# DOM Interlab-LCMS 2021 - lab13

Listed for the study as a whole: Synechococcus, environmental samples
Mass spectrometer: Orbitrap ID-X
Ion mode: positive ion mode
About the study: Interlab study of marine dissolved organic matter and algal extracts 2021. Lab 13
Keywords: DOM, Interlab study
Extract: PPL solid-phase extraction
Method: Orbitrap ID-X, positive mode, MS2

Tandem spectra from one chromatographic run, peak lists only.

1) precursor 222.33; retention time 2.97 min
[222.33,10000]
[162.24,6421]
[222.37,5225]
[222.41,3474]
[222.32,3105]
[119.17,2332]
[112.08,2098]
[176.28,1917]
[178.30,1793]
[58.12,1636]
[135.18,1504]
[140.10,1439]
[91.14,1317]
[181.30,1262]
[204.30,1190]
[162.25,1060]
[163.20,765]
[204.34,737]

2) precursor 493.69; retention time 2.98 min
[138.19,10000]
[204.29,8916]
[186.26,4817]
[168.23,3660]
[126.18,2428]
[144.21,1832]
[205.29,944]
[139.20,690]
[290.41,668]
[187.26,405]
[169.24,316]
[84.13,314]
[98.16,304]

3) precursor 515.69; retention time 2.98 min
[515.70,10000]
[312.41,1707]
[173.54,465]
[313.42,341]
[173.55,129]
[226.29,106]
[515.79,91]
[464.87,81]
[173.91,70]
[93.10,62]
[107.08,57]

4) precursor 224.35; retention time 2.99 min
[114.08,10000]
[224.35,7812]
[160.13,5854]
[132.11,5513]
[93.16,4648]
[224.39,4316]
[142.10,3364]
[165.22,3096]
[121.18,1962]
[79.13,1227]
[91.14,1043]
[73.01,1022]
[58.12,1013]
[224.31,900]
[156.13,793]
[206.32,790]
[57.00,714]
[91.04,671]

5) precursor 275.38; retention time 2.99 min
[275.38,10000]
[194.12,2158]
[275.41,1439]
[217.32,696]
[212.15,646]
[114.08,471]
[275.45,459]
[189.11,365]
[173.54,253]
[171.08,225]
[257.38,191]
[212.14,176]
[89.15,172]
[211.35,157]
[215.32,152]
[98.16,140]
[173.55,134]
[233.36,131]

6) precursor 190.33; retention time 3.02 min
[95.18,10000]
[81.15,9565]
[190.33,9189]
[140.25,7544]
[99.18,3660]
[98.16,3511]
[149.17,3105]
[123.20,2289]
[155.26,2203]
[172.30,1716]
[173.29,1534]
[84.13,1379]
[71.16,1276]
[112.22,1212]
[98.19,1050]
[158.27,909]
[106.07,883]
[67.12,844]

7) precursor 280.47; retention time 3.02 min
[280.47,10000]
[280.43,1979]
[280.37,893]
[164.31,696]
[138.26,583]
[216.13,446]
[280.39,446]
[280.41,397]
[262.40,336]
[262.37,300]
[172.09,278]
[194.31,261]
[263.40,251]
[84.13,250]
[217.17,236]
[173.55,226]
[220.35,226]
[248.34,208]

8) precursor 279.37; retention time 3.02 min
[279.37,10000]
[279.41,6865]
[219.27,3013]
[261.38,2358]
[149.17,1884]
[201.25,1143]
[279.45,943]
[216.13,791]
[172.09,559]
[247.35,541]
[217.35,504]
[163.25,388]
[219.33,252]
[57.13,241]
[262.37,226]
[279.51,198]
[229.32,194]
[175.30,182]

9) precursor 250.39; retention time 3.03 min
[103.14,10000]
[89.15,5977]
[87.13,3386]
[133.22,3000]
[131.20,1803]
[121.21,1761]
[59.11,1511]
[207.33,1161]
[103.18,617]
[126.14,587]
[173.54,524]
[235.34,464]
[95.18,462]
[147.21,448]
[107.18,416]
[212.34,385]
[212.15,383]
[81.15,366]

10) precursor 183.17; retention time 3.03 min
[114.08,10000]
[142.10,2048]
[132.10,1841]
[57.00,1494]
[73.01,1251]
[123.20,1102]
[91.04,880]
[119.09,783]
[160.13,626]
[95.18,593]
[183.28,551]
[183.30,547]
[98.07,536]
[183.33,495]
[137.23,489]
[99.14,468]
[81.15,437]
[67.12,406]

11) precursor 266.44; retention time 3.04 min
[266.44,10000]
[266.40,2693]
[266.47,922]
[266.37,773]
[248.37,723]
[234.31,653]
[206.29,632]
[173.54,603]
[234.34,474]
[249.37,457]
[235.34,418]
[207.27,416]
[220.35,347]
[206.32,346]
[146.20,335]
[248.41,323]
[181.23,310]
[139.18,289]

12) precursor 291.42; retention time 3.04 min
[274.41,10000]
[251.29,2898]
[187.21,2515]
[233.31,2164]
[251.34,1812]
[233.32,1689]
[231.17,1626]
[146.85,1547]
[136.20,1484]
[275.21,1387]
[251.39,1385]
[232.36,1350]
[99.14,1337]
[171.23,1333]
[275.41,1326]
[81.15,1193]
[261.38,1134]
[146.85,1093]
